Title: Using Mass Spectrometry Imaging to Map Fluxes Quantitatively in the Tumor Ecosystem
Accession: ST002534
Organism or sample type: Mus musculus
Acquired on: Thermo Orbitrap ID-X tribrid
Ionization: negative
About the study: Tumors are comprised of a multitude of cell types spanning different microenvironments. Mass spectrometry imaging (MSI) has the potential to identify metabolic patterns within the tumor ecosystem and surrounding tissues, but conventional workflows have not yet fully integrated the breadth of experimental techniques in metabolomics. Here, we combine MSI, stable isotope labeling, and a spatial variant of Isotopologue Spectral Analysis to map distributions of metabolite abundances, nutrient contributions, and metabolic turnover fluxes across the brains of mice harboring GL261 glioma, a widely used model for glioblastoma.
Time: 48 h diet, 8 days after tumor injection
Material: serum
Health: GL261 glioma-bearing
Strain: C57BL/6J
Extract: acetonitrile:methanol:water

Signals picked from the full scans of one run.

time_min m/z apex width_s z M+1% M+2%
1.67 87.009 1.6e5 12 - - -
1.70 90.028 1.9e6 8 - - -
1.70 604.326 2.7e5 18 1 51 -
1.70 586.364 2.5e5 18 - - -
1.70 607.337 1.7e5 16 1 30 15
1.74 92.035 1.6e7 20 - - -
1.74 556.327 2.7e6 10 1 54 -
1.74 135.971 2.3e6 26 1 1 1
1.74 580.327 2.1e6 14 1 54 25
1.74 559.337 1.9e6 10 1 32 14
1.74 583.337 1.4e6 12 1 15 -
1.74 558.333 1.1e6 10 - - -
1.74 76.970 7.1e5 12 - - -
1.74 83.025 6.3e5 12 - - -
1.74 476.279 2.4e5 10 1 29 11
1.74 562.347 1.9e5 10 - - -
1.74 568.366 1.5e5 10 - - -
1.74 563.350 1.5e5 10 - - -
1.77 82.954 5.9e5 8 - - -
1.80 212.004 2.6e7 6 - - -
1.80 202.052 1.6e7 8 - - -
1.80 103.041 2.8e6 6 1 1 2
1.80 85.030 5.4e5 12 - - -
1.80 90.021 2.0e5 8 - - -
1.83 90.019 3.4e6 8 - - -
1.83 87.009 1.1e6 8 - - -
1.83 179.036 9.5e5 8 - - -
1.83 261.045 4.9e5 8 1 5 -
1.83 378.243 1.9e5 6 1 26 -
1.87 92.035 4.5e7 10 1 0 -
1.87 89.025 1.5e7 8 - - -
1.87 91.032 7.2e6 8 1 13 -
1.87 90.028 7.0e6 6 1 2 13
1.87 94.981 2.5e6 20 - - -
1.87 103.041 2.2e6 6 1 1 3
1.87 193.063 1.6e6 10 - - -
1.87 126.906 1.4e6 6 - - -
1.87 190.053 1.3e6 10 - - -
1.87 76.970 1.3e6 14 - - -
1.87 192.059 1.9e5 8 - - -
1.90 89.025 5.0e6 8 - - -
1.90 90.028 2.4e6 8 1 6 1
1.90 218.105 5.7e5 8 1 5 -
1.93 89.025 4.9e6 12 - - -
1.93 191.056 4.2e5 10 - - -
1.97 92.035 1.9e7 8 - - -
1.97 89.025 5.9e6 8 - - -
1.97 91.032 3.0e6 6 - - -
1.97 90.028 2.9e6 8 - - -
1.97 103.041 6.3e5 8 - - -
1.97 94.981 6.1e5 12 - - -
2.00 193.063 2.2e6 6 - - -
2.00 187.043 2.0e5 20 - - -
2.04 189.056 3.6e5 20 1 10 9
2.04 188.046 1.5e5 20 - - -
2.07 92.035 4.2e7 8 - - -
2.07 89.025 1.3e7 8 - - -
2.07 91.032 6.7e6 8 - - -
2.07 90.028 6.2e6 8 - - -
2.07 191.057 9.7e5 20 - - -
2.10 192.066 5.2e5 20 1 5 1
2.10 189.050 2.5e5 20 - - -
2.10 273.987 1.6e5 22 - - -
2.14 92.035 2.7e7 8 1 0 1
2.14 89.025 8.1e6 8 1 0 2
2.14 90.028 3.9e6 8 1 1 18
2.17 92.035 6.6e7 6 1 0 1
2.17 89.025 2.1e7 8 1 0 19
2.17 91.032 1.0e7 8 1 1 -
2.17 90.028 1.0e7 8 1 0 14
2.17 193.063 2.9e6 16 1 0 -
2.17 190.053 2.5e6 18 - - -
2.17 192.060 9.1e5 12 - - -
2.24 181.052 5.8e5 8 1 3 -
2.27 92.035 1.6e7 6 - - -
2.27 135.972 4.4e5 8 - - -
2.31 94.981 1.3e6 8 - - -
2.31 103.040 9.2e5 10 - - -
2.34 135.971 6.8e5 8 - - -
2.34 76.970 4.7e5 12 - - -
2.34 91.023 1.7e5 19 - - -
2.38 94.980 1.4e6 13 - - -
2.38 172.958 2.7e5 15 1 2 2
2.38 154.947 2.6e5 17 1 2 2
2.41 92.035 4.2e6 6 - - -
2.41 94.981 1.6e6 6 - - -
2.41 89.025 1.6e6 8 - - -
2.41 91.032 7.0e5 8 - - -
2.41 90.028 6.7e5 8 - - -
2.41 76.970 5.9e5 8 - - -
2.45 92.035 3.5e6 6 - - -
2.45 89.025 1.3e6 6 - - -
2.45 91.031 5.8e5 6 - - -
2.45 172.959 3.0e5 11 - - -
2.48 94.981 1.7e6 6 - - -
2.48 90.028 5.8e5 26 - - -
2.48 103.041 1.8e5 23 - - -
2.52 92.035 2.9e6 9 - - -
2.52 94.981 1.7e6 6 - - -
2.52 89.025 1.1e6 9 - - -
2.52 135.972 7.8e5 15 - - -
2.52 91.032 4.8e5 9 - - -
2.52 154.948 3.1e5 11 - - -
2.59 92.035 2.6e6 13 - - -
2.59 89.025 1.1e6 13 - - -
2.59 91.031 4.3e5 32 - - -
2.59 154.948 3.0e5 41 - - -
2.66 124.992 5.7e5 11 1 2 -
2.73 94.981 1.8e6 19 - - -
2.73 91.023 1.8e5 23 - - -
2.77 92.035 1.8e6 9 - - -
2.77 89.025 7.8e5 9 - - -
2.77 128.036 3.9e5 13 - - -
2.77 130.043 1.5e5 24 - - -
2.80 124.992 1.0e6 21 1 1 1
2.80 79.958 1.6e5 24 - - -
2.84 94.981 1.7e6 9 - - -
2.84 92.035 1.6e6 9 - - -
2.84 135.972 8.3e5 9 - - -
2.84 89.025 7.0e5 9 - - -
2.84 283.266 4.2e5 116 - - -
2.87 128.036 3.7e5 19 - - -
2.95 94.981 1.9e6 13 - - -
2.95 91.023 1.8e5 9 - - -
2.98 135.972 8.9e5 15 1 1 -
2.98 76.970 6.9e5 28 - - -
2.98 157.124 1.6e5 49 - - -
3.02 89.025 6.2e5 11 - - -
3.05 256.237 2.0e5 104 - - -
3.09 92.035 1.1e6 9 - - -
3.12 80.917 1.8e6 8 - - -
3.12 94.981 1.7e6 25 - - -
3.12 92.035 1.0e6 17 - - -
3.12 91.031 1.7e5 21 - - -
3.12 142.918 1.7e5 6 - - -
3.16 78.919 1.8e6 6 - - -
3.16 135.032 9.9e5 6 - - -
3.16 243.063 2.4e5 13 1 3 4
3.19 80.917 2.5e6 6 - - -
3.19 78.919 2.1e6 8 - - -
3.19 135.972 7.8e5 19 - - -
3.19 76.970 3.8e5 11 - - -
3.19 322.990 3.7e5 13 1 5 103
3.19 140.920 3.4e5 11 - - -
3.26 80.917 3.0e6 11 - - -
3.26 78.919 2.5e6 13 - - -
3.26 135.032 1.7e6 11 1 9 1
3.26 142.918 4.7e5 11 - - -
3.26 140.920 4.4e5 11 - - -
3.37 80.917 2.2e6 11 - - -
3.37 199.093 1.5e6 6 - - -
3.41 80.917 2.5e6 13 - - -
3.41 78.919 2.2e6 13 - - -
3.41 94.981 1.4e6 8 - - -
3.41 92.035 8.1e5 8 - - -
3.41 135.972 7.5e5 13 - - -
3.41 135.032 5.6e5 10 - - -
3.41 89.025 4.1e5 17 - - -
3.41 254.883 3.0e5 40 1 2 2
3.44 172.959 1.7e5 23 1 3 2
3.48 199.093 2.7e6 12 1 0 -
3.48 80.917 2.4e6 15 - - -
3.48 78.919 2.1e6 17 - - -
3.48 94.981 1.3e6 10 - - -
3.48 135.972 7.4e5 19 - - -
3.48 259.114 5.6e5 12 1 1 -
3.48 193.073 4.2e5 10 1 2 -
3.48 252.885 2.7e5 40 - - -
3.48 281.017 2.7e5 12 - - -
3.48 279.019 2.6e5 10 - - -
3.48 154.948 1.5e5 19 1 3 -
3.54 76.970 5.3e5 23 - - -
3.58 92.035 8.3e5 17 - - -
3.61 164.072 2.1e6 17 1 9 -
3.61 94.981 1.4e6 12 - - -
3.68 135.972 6.6e5 10 1 0 -
3.72 92.034 6.8e5 8 - - -
3.72 151.026 5.1e5 8 - - -
3.72 89.024 3.8e5 11 - - -
3.79 80.917 1.1e6 17 - - -
3.86 78.919 7.1e5 15 - - -
3.86 134.866 2.1e5 17 - - -
3.93 151.027 4.8e6 23 1 0 2
3.97 94.981 1.3e6 8 - - -
3.97 92.035 6.9e5 11 - - -
3.97 152.030 5.6e5 21 1 19 4
3.97 80.917 2.7e5 8 - - -
3.97 108.021 2.4e5 19 1 1 -
4.00 151.027 4.6e6 11 1 0 2
4.04 130.088 1.6e6 6 - - -
4.07 132.868 2.6e5 17 - - -
4.11 123.903 2.0e5 39 - - -
4.14 130.088 3.4e6 14 1 6 -
4.17 94.981 1.4e6 16 - - -
4.17 92.035 8.8e5 16 - - -
4.17 135.972 7.6e5 25 - - -
4.17 208.935 5.6e5 10 - - -
4.17 76.970 5.5e5 25 - - -
4.17 132.868 3.5e5 10 - - -
4.17 226.997 2.9e5 10 - - -
4.21 267.074 8.3e6 16 1 20 13
4.21 272.091 1.9e6 16 1 8 2
4.21 270.084 1.2e6 16 - - -
4.21 271.088 7.5e5 12 - - -
4.21 135.032 2.4e5 14 1 4 -
4.21 571.132 2.0e5 12 1 37 17
4.24 303.051 1.2e6 14 1 13 31
4.24 135.972 7.6e5 10 - - -
4.24 151.027 7.5e5 8 - - -
4.24 308.068 2.0e5 14 1 5 16
4.27 94.981 1.3e6 12 - - -
4.27 92.035 8.8e5 8 - - -
4.27 208.936 7.8e5 19 - - -
4.27 76.970 5.7e5 31 - - -
4.27 89.025 5.2e5 14 - - -
4.27 134.895 2.0e5 37 - - -
4.31 135.972 7.6e5 19 - - -
4.31 226.997 4.9e5 14 1 2 16
4.31 151.027 4.7e5 8 - - -
4.31 134.866 4.1e5 37 - - -
4.31 132.868 3.9e5 12 - - -
4.34 94.981 1.4e6 21 - - -
4.34 92.035 8.8e5 21 - - -
4.34 233.017 2.2e5 14 - - -
4.34 96.970 1.7e5 20 - - -
4.38 130.088 1.8e6 19 - - -
4.38 112.986 2.9e5 37 - - -
4.45 199.039 3.7e6 13 1 6 35
4.45 163.062 5.7e5 13 1 1 -
4.48 89.025 4.6e5 13 - - -
4.48 205.059 2.3e5 13 - - -
4.55 199.039 2.2e6 17 - - -
4.55 94.981 9.8e5 8 - - -
4.55 92.035 6.5e5 11 - - -
4.55 135.972 4.7e5 13 - - -
4.55 89.025 4.1e5 11 - - -
4.55 134.866 3.5e5 15 - - -
4.55 132.869 3.2e5 19 - - -
4.55 112.986 3.2e5 15 - - -
4.59 148.045 3.8e5 8 1 1 -
4.62 94.981 9.9e5 13 - - -
4.62 92.035 7.0e5 13 - - -
4.62 135.972 5.0e5 13 - - -
4.62 210.933 4.9e5 19 1 2 2
4.62 162.984 2.4e5 11 - - -
4.62 96.970 2.3e5 21 - - -
4.66 208.936 1.3e6 13 - - -
4.66 148.045 7.2e5 11 1 1 2
4.66 89.025 4.3e5 8 - - -
4.66 184.022 2.3e5 11 1 3 23
4.66 286.914 2.0e5 17 1 3 22
4.69 210.933 5.6e5 11 1 1 2
4.69 232.926 2.4e5 27 - - -
4.69 152.997 2.0e5 13 1 5 -
4.76 94.981 7.7e5 8 - - -
4.76 92.035 6.3e5 8 - - -
4.76 112.986 4.1e5 10 - - -
4.76 148.045 3.5e5 10 - - -
4.76 243.064 3.2e5 11 1 2 -
4.76 162.984 2.9e5 8 - - -
4.83 203.084 3.6e6 13 1 12 -
4.83 239.060 9.9e5 13 1 5 34
4.83 116.051 1.9e5 15 1 2 -
4.87 89.025 4.6e5 21 - - -
4.90 274.073 2.7e5 8 1 12 14
4.94 112.986 7.4e5 15 - - -
4.94 134.866 4.2e5 27 - - -
4.94 132.869 3.6e5 38 - - -
4.94 96.970 3.0e5 21 - - -
4.94 139.044 2.2e5 13 - - -
4.94 92.928 1.5e5 34 - - -
5.01 112.986 8.9e5 10 1 0 -
5.01 283.070 8.7e5 8 1 12 4
5.01 94.981 7.3e5 8 - - -
5.01 92.035 7.1e5 8 - - -
5.01 162.983 6.0e5 13 1 0 -
5.01 89.025 5.3e5 8 1 1 -
5.01 134.866 4.3e5 8 - - -
5.01 96.970 3.1e5 8 - - -
5.01 135.972 2.5e5 11 - - -
5.01 76.970 2.1e5 13 - - -
5.01 203.084 1.7e5 13 - - -
5.01 288.086 1.5e5 8 - - -
5.08 167.022 1.0e7 8 1 16 6
5.08 116.072 1.7e6 8 1 1 -
5.08 94.981 9.7e5 8 - - -
5.08 112.986 7.5e5 8 1 1 -
5.08 92.035 6.6e5 8 - - -
5.08 162.983 5.6e5 23 1 1 -
5.08 134.866 2.9e5 8 - - -
5.08 132.869 2.9e5 8 - - -
5.08 135.030 2.0e5 8 - - -
5.08 170.032 1.6e5 8 1 14 -
5.11 335.051 1.4e6 10 1 31 8
5.15 94.981 1.3e6 8 - - -
5.15 116.072 1.2e6 6 1 3 -
5.15 92.035 7.4e5 8 - - -
5.15 89.025 5.4e5 8 1 1 33
5.15 112.986 4.8e5 10 1 1 -
5.15 76.970 4.3e5 8 - - -
5.15 135.972 4.2e5 8 - - -
5.18 116.072 6.0e5 8 1 7 -
5.18 162.983 3.2e5 15 - - -
5.21 114.057 8.6e5 12 1 2 -
5.21 92.035 7.5e5 13 - - -
5.21 76.970 4.8e5 8 - - -
5.21 135.972 4.8e5 8 - - -
5.21 283.266 2.4e5 55 - - -
5.21 123.903 2.3e5 8 - - -
5.29 172.959 5.4e5 17 1 2 3
5.29 154.948 4.9e5 11 - - -
5.32 201.072 1.0e6 9 - - -
5.32 198.062 3.1e5 9 1 3 -
5.32 195.052 1.7e5 9 - - -
5.32 200.069 1.6e5 9 - - -
5.36 94.981 1.6e6 11 - - -
5.36 92.035 6.7e5 11 - - -
5.36 76.970 4.9e5 11 - - -
5.36 89.025 4.9e5 11 - - -
5.36 112.986 3.2e5 13 - - -
5.36 91.023 1.9e5 6 1 1 -
5.39 135.972 4.4e5 34 - - -
5.39 154.948 4.2e5 8 - - -
5.43 94.981 1.5e6 30 - - -
5.46 180.067 4.8e6 10 1 10 -
5.46 157.038 5.8e5 11 1 10 2
5.46 76.970 4.6e5 19 - - -
5.46 354.034 3.4e5 11 1 5 3
5.46 341.174 2.1e5 8 1 7 -
5.46 383.124 1.6e5 10 1 10 -
5.60 175.026 3.3e6 13 1 13 8
5.60 181.046 1.9e6 13 - - -
5.60 178.036 5.6e5 13 - - -
5.60 180.043 2.8e5 13 1 4 -
5.60 179.039 2.6e5 11 - - -
5.64 91.023 1.9e5 28 - - -
5.71 154.948 3.9e5 15 - - -
5.75 172.959 4.9e5 11 - - -
5.85 94.981 1.3e6 9 - - -
5.85 92.035 7.1e5 11 - - -
5.85 89.025 4.5e5 9 1 0 1
5.85 76.970 3.4e5 9 - - -
5.93 185.077 2.0e6 13 - - -
5.93 94.981 1.4e6 17 - - -
5.93 92.035 1.1e6 15 - - -
5.93 182.067 6.0e5 10 1 5 -
5.93 89.025 5.7e5 13 1 0 1
5.93 379.147 5.1e5 13 - - -
5.93 221.054 4.7e5 15 - - -
5.93 76.970 4.5e5 17 - - -
5.93 167.067 4.2e5 10 - - -
5.93 376.137 3.2e5 11 1 34 22
5.93 179.057 3.1e5 8 - - -
5.93 181.064 3.0e5 8 - - -
5.93 184.074 2.9e5 6 - - -
5.93 183.070 2.9e5 8 - - -
5.93 371.161 2.8e5 11 - - -
5.93 180.060 2.5e5 8 - - -
5.93 373.127 2.2e5 11 - - -
5.93 375.134 1.7e5 11 - - -
5.93 368.151 1.6e5 8 1 39 -
5.93 374.131 1.5e5 13 - - -
5.96 79.958 6.6e5 8 - - -
5.96 118.042 6.3e5 15 - - -
5.96 105.038 5.6e5 15 - - -
5.96 74.024 5.3e5 15 - - -
5.96 149.056 4.7e5 15 - - -
6.00 304.136 4.6e5 10 1 1 -
6.03 118.051 1.2e6 12 1 1 -
6.03 310.093 5.1e5 16 1 1 2
6.06 124.008 1.4e7 10 1 0 5
6.06 79.958 2.3e6 10 - - -
6.06 249.024 1.1e6 10 1 2 3
6.06 125.011 6.5e5 10 1 5 2
6.10 499.053 1.8e5 10 1 12 10
6.13 124.008 1.1e7 12 1 0 6
6.13 79.958 1.8e6 8 - - -
6.13 94.981 9.8e5 8 - - -
6.13 92.035 5.9e5 8 - - -
6.13 125.011 5.2e5 12 1 6 2
6.13 89.025 3.3e5 10 - - -
6.13 118.042 3.3e5 8 - - -
6.13 105.039 2.7e5 10 - - -
6.13 74.024 2.1e5 8 - - -
6.17 79.958 1.4e6 8 - - -
6.20 74.024 5.3e5 8 - - -
6.20 89.025 5.2e5 8 - - -
6.24 92.035 1.3e6 10 - - -
6.24 105.038 6.3e5 14 - - -
6.24 149.056 6.0e5 18 - - -
6.24 76.970 3.7e5 8 - - -
6.27 185.077 2.5e6 18 - - -
6.27 118.042 7.3e5 14 - - -
6.27 182.067 7.3e5 12 - - -
6.27 74.024 6.3e5 6 - - -
6.27 91.051 6.1e5 8 - - -
6.27 167.066 5.1e5 12 - - -
6.27 76.970 4.3e5 33 - - -
6.27 371.161 4.1e5 10 - - -
6.27 179.057 4.1e5 10 - - -
